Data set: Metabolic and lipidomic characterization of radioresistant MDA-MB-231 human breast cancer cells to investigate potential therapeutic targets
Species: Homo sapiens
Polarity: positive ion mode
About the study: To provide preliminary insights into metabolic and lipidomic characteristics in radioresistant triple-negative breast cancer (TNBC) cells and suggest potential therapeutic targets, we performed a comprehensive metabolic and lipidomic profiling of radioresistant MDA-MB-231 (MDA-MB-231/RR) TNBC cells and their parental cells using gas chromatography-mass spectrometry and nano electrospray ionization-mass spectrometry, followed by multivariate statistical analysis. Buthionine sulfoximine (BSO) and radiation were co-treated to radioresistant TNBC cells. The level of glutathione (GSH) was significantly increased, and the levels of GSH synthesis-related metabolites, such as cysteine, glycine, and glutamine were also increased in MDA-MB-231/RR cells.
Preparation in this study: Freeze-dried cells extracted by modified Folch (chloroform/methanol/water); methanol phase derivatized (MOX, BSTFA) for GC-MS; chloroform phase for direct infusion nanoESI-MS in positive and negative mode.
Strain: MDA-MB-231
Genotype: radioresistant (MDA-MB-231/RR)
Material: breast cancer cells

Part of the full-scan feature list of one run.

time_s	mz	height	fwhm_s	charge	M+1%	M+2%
30	616.5	1.7e4	7	-	-	-
30	1045.5	1.6e4	1	-	-	-
30	600.6	1.5e4	2	-	-	-
30	642.3	1.5e4	5	-	-	-
30	680.2	1.5e4	2	-	-	-
30	897.6	1.4e4	3	-	-	-
30	1155.0	1.3e4	2	-	-	-
30	1027.3	1.3e4	1	-	-	-
30	598.1	1.2e4	1	-	-	-
30	783.6	2.4e4	8	-	-	-
30	894.8	2.3e4	1	-	-	-
30	622.8	2.3e4	7	-	-	-
30	806.4	2.3e4	4	1	56	-
30	745.5	2.1e4	2	-	-	-
30	1071.3	2.0e4	4	-	-	-
30	575.8	2.0e4	8	-	-	-
30	1168.3	1.9e4	9	-	-	-
30	809.4	1.9e4	5	-	-	-
30	794.5	1.8e4	7	-	-	-
30	1041.9	1.8e4	2	-	-	-
30	985.8	1.8e4	2	-	-	-
30	752.4	1.6e4	3	-	-	-
30	1055.5	1.6e4	2	-	-	-
30	813.9	1.5e4	3	-	-	-
30	766.0	1.4e4	2	-	-	-
30	671.0	1.4e4	2	-	-	-
30	1016.7	1.4e4	2	-	-	-
30	600.3	1.3e4	1	-	-	-
30	1063.6	1.2e4	1	-	-	-
30	822.6	2.3e4	8	-	-	-
30	809.6	2.3e4	3	-	-	-
30	626.3	2.2e4	3	-	-	-
30	684.0	2.1e4	11	-	-	-
30	834.7	2.1e4	6	1	59	-
30	827.4	1.5e4	5	-	-	-
30	629.9	1.5e4	2	-	-	-
30	688.0	1.5e4	1	-	-	-
30	685.5	1.5e4	4	-	-	-
30	959.3	1.4e4	1	-	-	-
30	583.0	1.4e4	3	-	-	-
30	1128.4	1.3e4	1	-	-	-
30	693.2	1.2e4	4	-	-	-
30	985.4	2.2e4	12	-	-	-
30	640.4	2.0e4	10	-	-	-
30	598.8	1.9e4	8	-	-	-
30	744.3	1.8e4	4	-	-	-
30	766.5	1.7e4	3	-	-	-
30	763.2	1.5e4	1	-	-	-
30	563.7	1.5e4	1	-	-	-
30	842.7	1.4e4	1	-	-	-
30	1156.6	1.3e4	1	-	-	-
30	705.5	1.2e4	1	-	-	-
30	1039.6	1.2e4	2	-	-	-
30	703.6	2.5e4	7	-	-	-
30	783.3	2.2e4	1	-	-	-
30	590.8	2.0e4	10	-	-	-
30	896.9	1.8e4	2	-	-	-
30	1097.6	1.2e4	1	-	-	-
30	897.0	2.0e4	6	1	67	-
30	748.6	1.9e4	5	1	69	-
30	1034.3	1.8e4	10	-	-	-
30	813.3	1.7e4	9	-	-	-
30	614.3	1.6e4	2	-	-	-
30	565.3	1.5e4	1	-	-	-
30	679.8	1.4e4	1	-	-	-
30	1059.6	1.4e4	1	-	-	-
30	583.4	1.2e4	1	-	-	-
30	586.2	2.2e4	6	-	-	-
30	707.5	2.1e4	2	-	-	-
30	1044.0	2.0e4	2	-	-	-
30	1168.2	1.7e4	1	-	-	-
30	522.8	1.7e4	4	-	-	-
30	791.1	1.6e4	3	-	-	-
30	615.8	1.6e4	2	-	-	-
30	565.1	1.5e4	6	-	-	-
30	645.0	1.4e4	4	-	-	-
30	1087.0	1.3e4	2	-	-	-
30	705.9	1.3e4	2	-	-	-
30	509.6	1.2e4	1	-	-	-
30	782.2	1.2e4	1	-	-	-
31	825.2	2.5e4	8	1	75	-
31	567.1	1.6e4	2	-	-	-
31	812.2	1.5e4	2	-	-	-
31	843.5	1.4e4	2	-	-	-
31	688.3	1.3e4	3	-	-	-
31	1032.0	1.3e4	1	-	-	-
31	1070.3	1.3e4	1	-	-	-
31	680.5	1.3e4	1	-	-	-
31	616.4	1.3e4	1	-	-	-
31	844.4	1.3e4	1	-	-	-
31	983.2	1.3e4	1	-	-	-
31	1170.3	1.3e4	1	-	-	-
31	1036.7	2.5e4	9	-	-	-
31	797.9	2.0e4	2	-	-	-
31	685.1	1.9e4	6	-	-	-
31	1037.2	1.7e4	4	-	-	-
31	724.5	1.6e4	2	-	-	-
31	639.8	1.5e4	3	-	-	-
31	1053.9	1.5e4	2	-	-	-
31	632.8	1.5e4	3	-	-	-
31	1039.1	1.4e4	6	1	89	-
31	778.5	1.4e4	3	-	-	-
31	850.5	1.4e4	5	-	-	-
31	1100.2	1.3e4	1	-	-	-
31	1168.7	1.3e4	1	-	-	-
31	730.1	1.2e4	1	-	-	-
31	779.4	1.2e4	2	-	-	-
31	640.0	2.4e4	9	-	-	-
31	1034.6	2.3e4	8	-	-	-
31	776.6	2.1e4	7	-	-	-
31	830.3	2.0e4	2	-	-	-
31	643.0	1.8e4	9	-	-	-
31	792.8	1.8e4	13	-	-	-
31	830.9	1.7e4	1	-	-	-
31	671.1	1.5e4	1	-	-	-
31	1044.6	1.5e4	1	-	-	-
31	943.7	1.4e4	1	-	-	-
31	669.3	1.2e4	1	-	-	-
31	1043.4	1.2e4	2	-	-	-
31	960.4	1.2e4	3	-	-	-
31	1014.5	2.4e4	4	1	67	-
31	828.0	1.9e4	7	-	-	-
31	932.6	1.9e4	1	-	-	-
31	1044.2	1.6e4	2	-	-	-
31	1033.8	1.5e4	1	-	-	-
31	702.9	1.5e4	1	-	-	-
31	840.0	1.4e4	1	-	-	-
31	1071.8	1.3e4	2	1	103	-
31	960.0	1.2e4	1	-	-	-
31	792.6	1.2e4	1	-	-	-
31	721.3	2.5e4	8	-	-	-
31	776.0	1.9e4	2	-	-	-
31	580.8	1.9e4	8	-	-	-
31	1033.2	1.8e4	4	-	-	-
31	731.6	1.8e4	2	-	-	-
31	987.4	1.6e4	1	-	-	-
31	846.8	1.4e4	1	-	-	-
31	778.0	1.2e4	4	-	-	-
31	849.5	1.2e4	2	-	-	-
31	1169.3	1.9e4	4	-	-	-
31	504.5	1.9e4	7	-	-	-
31	1040.9	1.6e4	2	1	104	-
31	806.6	1.6e4	1	-	-	-
31	693.3	1.5e4	1	-	-	-
31	742.4	1.5e4	2	-	-	-
31	1020.6	1.4e4	1	-	-	-
31	677.1	1.3e4	2	-	-	-
31	629.5	1.3e4	1	-	-	-
31	1064.7	1.3e4	1	-	-	-
31	688.5	1.3e4	1	-	-	-
31	736.5	2.5e4	1	-	-	-
31	686.1	2.2e4	6	-	-	-
31	735.5	2.0e4	6	-	-	-
31	615.5	1.8e4	4	-	-	-
31	596.9	1.7e4	7	-	-	-
31	910.5	1.6e4	4	-	-	-
31	642.4	1.5e4	3	-	-	-
31	1042.6	1.4e4	1	1	97	-
31	1026.0	1.3e4	1	-	-	-
31	809.3	2.3e4	2	-	-	-
31	623.9	2.2e4	3	-	-	-
31	783.7	2.1e4	4	-	-	-
31	613.5	1.9e4	3	-	-	-
31	718.0	1.9e4	1	-	-	-
31	850.9	1.8e4	2	-	-	-
31	772.9	1.7e4	2	-	-	-
31	627.7	1.7e4	7	-	-	-
31	1086.5	1.3e4	2	1	108	-
31	710.1	1.3e4	3	-	-	-
32	782.6	2.6e4	3	-	-	-
32	780.5	2.2e4	3	-	-	-
32	1070.4	1.7e4	1	-	-	-
32	986.6	1.7e4	1	-	-	-
32	688.0	1.7e4	2	-	-	-
32	848.2	1.6e4	2	-	-	-
32	876.6	1.5e4	2	-	-	-
32	1084.7	1.4e4	1	-	-	-
32	1047.0	1.3e4	1	-	-	-
32	1036.4	2.3e4	6	-	-	-
32	812.2	1.7e4	1	-	-	-
32	834.6	1.7e4	3	-	-	-
32	1015.1	1.7e4	2	-	-	-
32	1038.2	1.5e4	3	-	-	-
32	805.7	1.5e4	3	-	-	-
32	533.3	1.4e4	2	-	-	-
32	750.3	1.3e4	3	-	-	-
32	1052.8	1.3e4	1	-	-	-
32	1058.1	1.3e4	2	-	-	-
32	1157.7	1.2e4	1	-	-	-
32	806.2	2.1e4	5	-	-	-
32	1043.8	1.9e4	4	-	-	-
32	823.8	1.7e4	3	-	-	-
32	586.1	1.7e4	7	-	-	-
32	794.0	1.5e4	1	-	-	-
32	958.1	1.4e4	2	-	-	-
32	907.3	1.4e4	1	-	-	-
32	616.5	1.4e4	2	-	-	-
32	702.0	1.3e4	3	-	-	-
32	599.8	1.3e4	1	-	-	-
32	550.2	1.3e4	0	-	-	-
32	625.0	2.4e4	7	-	-	-
32	686.9	2.0e4	3	-	-	-
32	836.9	1.6e4	1	-	-	-
32	764.2	1.3e4	3	1	75	-
32	623.2	2.3e4	13	-	-	-
32	641.1	2.0e4	11	-	-	-
32	796.4	1.9e4	2	-	-	-
32	813.9	1.8e4	2	-	-	-
32	730.5	1.8e4	6	-	-	-
32	1072.3	1.8e4	1	-	-	-
32	628.7	1.7e4	3	-	-	-
32	685.9	1.6e4	1	-	-	-
32	582.7	1.6e4	4	-	-	-
32	911.6	1.5e4	2	-	-	-
32	735.8	1.4e4	1	-	-	-
32	897.8	1.4e4	1	-	-	-
32	575.0	1.3e4	1	-	-	-
32	1069.4	2.1e4	2	-	-	-
32	633.2	1.9e4	1	-	-	-
32	894.4	1.5e4	3	-	-	-
32	777.3	1.4e4	1	-	-	-
32	655.2	1.4e4	4	-	-	-
32	537.5	1.4e4	1	-	-	-
32	769.3	2.4e4	6	-	-	-
32	579.3	2.4e4	2	-	-	-
32	815.3	2.3e4	7	-	-	-
32	772.9	1.9e4	13	-	-	-
32	791.3	1.9e4	4	-	-	-
32	671.3	1.7e4	5	-	-	-
32	773.8	1.7e4	3	-	-	-
32	685.5	1.7e4	3	-	-	-
32	504.7	1.4e4	2	-	-	-
32	480.6	1.4e4	7	-	-	-
32	1071.0	1.4e4	1	-	-	-
32	781.4	1.4e4	2	-	-	-
32	838.6	1.2e4	1	-	-	-
32	612.4	2.4e4	10	-	-	-
32	790.7	2.4e4	7	-	-	-
32	687.2	2.4e4	7	-	-	-
32	631.0	2.1e4	1	-	-	-
32	905.3	1.7e4	1	-	-	-
32	485.1	1.6e4	3	-	-	-
32	617.1	1.6e4	3	-	-	-
32	600.8	1.5e4	9	-	-	-
32	707.5	1.2e4	1	-	-	-
33	835.2	2.0e4	2	-	-	-
33	834.4	1.9e4	1	-	-	-
33	792.9	1.8e4	4	-	-	-
33	616.8	1.5e4	8	-	-	-
33	688.6	1.5e4	3	-	-	-
33	692.2	1.5e4	4	-	-	-
33	1082.4	1.4e4	1	-	-	-
33	1064.7	1.4e4	1	-	-	-
33	668.2	1.3e4	1	-	-	-
33	1039.4	1.3e4	2	-	-	-
33	789.9	2.4e4	2	-	-	-
33	824.7	1.9e4	6	-	-	-
33	837.6	1.3e4	1	-	-	-
33	902.6	1.3e4	1	-	-	-
33	774.0	1.3e4	1	-	-	-
33	1042.3	1.3e4	1	1	94	-
33	848.4	1.3e4	2	-	-	-
33	648.7	1.3e4	1	-	-	-
33	840.3	1.2e4	4	-	-	-
33	816.0	2.6e4	2	-	-	-
33	777.1	2.3e4	6	-	-	-
33	790.4	2.2e4	12	-	-	-
33	641.1	2.0e4	14	-	-	-
33	615.2	2.0e4	2	-	-	-
33	719.6	1.9e4	1	-	-	-
33	811.6	1.9e4	8	-	-	-
33	616.0	1.8e4	3	-	-	-
33	1014.8	1.8e4	3	-	-	-
33	811.5	1.8e4	7	-	-	-
33	809.5	1.8e4	2	-	-	-
33	598.9	1.7e4	3	-	-	-
33	829.0	1.6e4	5	-	-	-
33	1039.7	1.5e4	1	-	-	-
33	828.5	1.5e4	3	-	-	-
33	702.8	1.5e4	1	-	-	-
33	754.5	1.4e4	1	-	-	-
33	749.6	1.2e4	2	-	-	-
33	756.5	1.2e4	3	-	-	-
33	723.8	1.2e4	1	-	-	-
33	608.3	2.4e4	2	-	-	-
33	721.5	2.3e4	5	-	-	-
33	704.7	2.2e4	6	-	-	-
33	1032.4	1.5e4	1	-	-	-
33	566.7	1.3e4	1	-	-	-
33	584.0	1.3e4	1	-	-	-
33	1086.5	1.3e4	2	-	-	-
33	1112.0	1.2e4	1	-	-	-
33	744.4	2.1e4	3	-	-	-
33	706.5	2.0e4	5	-	-	-
33	795.1	1.8e4	6	-	-	-
33	825.8	1.8e4	7	-	-	-
33	587.1	1.8e4	5	-	-	-
33	829.4	1.7e4	7	-	-	-
33	1168.5	1.6e4	2	-	-	-
33	751.5	1.5e4	2	-	-	-
33	839.1	1.3e4	2	-	-	-
33	1007.4	1.2e4	1	-	-	-
33	623.8	2.3e4	9	-	-	-
33	778.5	1.9e4	2	1	74	-
33	480.7	1.7e4	1	-	-	-
33	670.6	1.7e4	2	-	-	-
33	836.0	1.7e4	5	-	-	-
33	1055.6	1.6e4	6	-	-	-
33	601.1	1.5e4	1	-	-	-
33	627.6	1.5e4	1	-	-	-
33	626.1	1.5e4	2	-	-	-
33	842.0	1.4e4	1	-	-	-
33	621.2	1.4e4	1	-	-	-
33	1072.9	1.4e4	3	-	-	-
33	583.0	1.3e4	1	-	-	-
33	700.9	1.3e4	2	-	-	-
33	1088.4	1.3e4	1	-	-	-
33	718.3	2.7e4	7	-	-	-
33	808.6	2.4e4	11	-	-	-
33	1072.0	1.9e4	2	1	58	-
33	904.5	1.9e4	1	-	-	-
33	1036.1	1.8e4	1	-	-	-
33	897.0	1.8e4	2	-	-	-
33	812.9	1.6e4	3	-	-	-
33	642.6	1.5e4	1	-	-	-
33	1071.1	1.2e4	2	-	-	-
33	774.3	2.2e4	6	-	-	-
33	1037.7	2.1e4	2	-	-	-
33	564.1	2.1e4	3	-	-	-
33	986.4	1.9e4	6	-	-	-
33	631.2	1.8e4	5	-	-	-
33	752.1	1.7e4	2	-	-	-
33	669.3	1.6e4	2	-	-	-
33	707.4	1.6e4	2	-	-	-
33	792.1	1.6e4	3	-	-	-
33	689.1	1.5e4	1	-	-	-
33	807.2	1.4e4	1	-	-	-
33	844.1	1.4e4	1	-	-	-
34	831.0	2.5e4	6	-	-	-
34	1033.5	1.8e4	2	-	-	-
34	811.2	1.5e4	1	-	-	-
34	840.6	1.4e4	1	-	-	-
34	1033.0	1.4e4	3	-	-	-
34	798.2	2.5e4	5	-	-	-
34	776.3	2.3e4	7	-	-	-
34	564.1	2.1e4	8	-	-	-
34	599.1	1.6e4	2	-	-	-
34	581.1	1.4e4	2	-	-	-
34	643.8	1.2e4	1	-	-	-
34	1037.4	1.2e4	1	-	-	-
34	782.5	2.6e4	7	-	-	-
34	795.7	2.3e4	1	-	-	-
34	522.3	1.8e4	3	-	-	-
34	670.9	1.7e4	3	-	-	-
34	656.3	1.5e4	1	-	-	-
34	685.7	1.4e4	1	-	-	-
34	827.2	1.4e4	2	-	-	-
34	922.4	1.3e4	2	-	-	-
34	708.3	1.2e4	2	-	-	-
34	626.0	2.4e4	13	-	-	-
34	754.6	1.9e4	2	-	-	-
34	628.1	1.7e4	8	-	-	-
34	742.3	1.6e4	1	-	-	-
34	894.3	1.5e4	1	-	-	-
34	731.8	1.5e4	2	-	-	-
34	600.4	1.4e4	1	-	-	-
34	1026.5	1.3e4	4	-	-	-
34	614.3	2.4e4	5	-	-	-
34	484.9	2.4e4	8	-	-	-
34	824.4	2.1e4	2	-	-	-
34	894.6	2.0e4	6	-	-	-
34	943.7	2.0e4	2	-	-	-
34	836.4	1.7e4	5	-	-	-
34	639.5	1.6e4	9	-	-	-
34	504.7	1.5e4	1	-	-	-
34	1058.4	1.4e4	2	-	-	-
34	1016.5	1.4e4	1	-	-	-
34	777.7	1.3e4	1	-	-	-
34	832.0	2.3e4	1	-	-	-
34	812.5	2.2e4	5	-	-	-
34	584.5	2.2e4	2	-	-	-
34	705.4	1.8e4	3	-	-	-
34	567.0	1.6e4	1	-	-	-
34	565.0	1.4e4	4	-	-	-
34	730.5	2.1e4	6	-	-	-
34	822.5	2.1e4	20	-	-	-
34	822.0	1.8e4	3	-	-	-
34	771.4	1.7e4	1	-	-	-
34	522.8	1.7e4	6	-	-	-
34	1042.3	1.5e4	4	-	-	-
34	638.5	1.3e4	3	-	-	-
34	807.5	1.2e4	4	-	-	-
34	848.6	1.6e4	1	-	-	-
34	826.2	1.5e4	2	1	82	-
34	680.1	1.4e4	3	-	-	-
34	629.1	1.4e4	5	-	-	-
34	944.1	1.4e4	3	-	-	-
34	1027.1	1.3e4	2	-	-	-
35	832.8	2.3e4	15	-	-	-
35	591.7	2.2e4	4	-	-	-
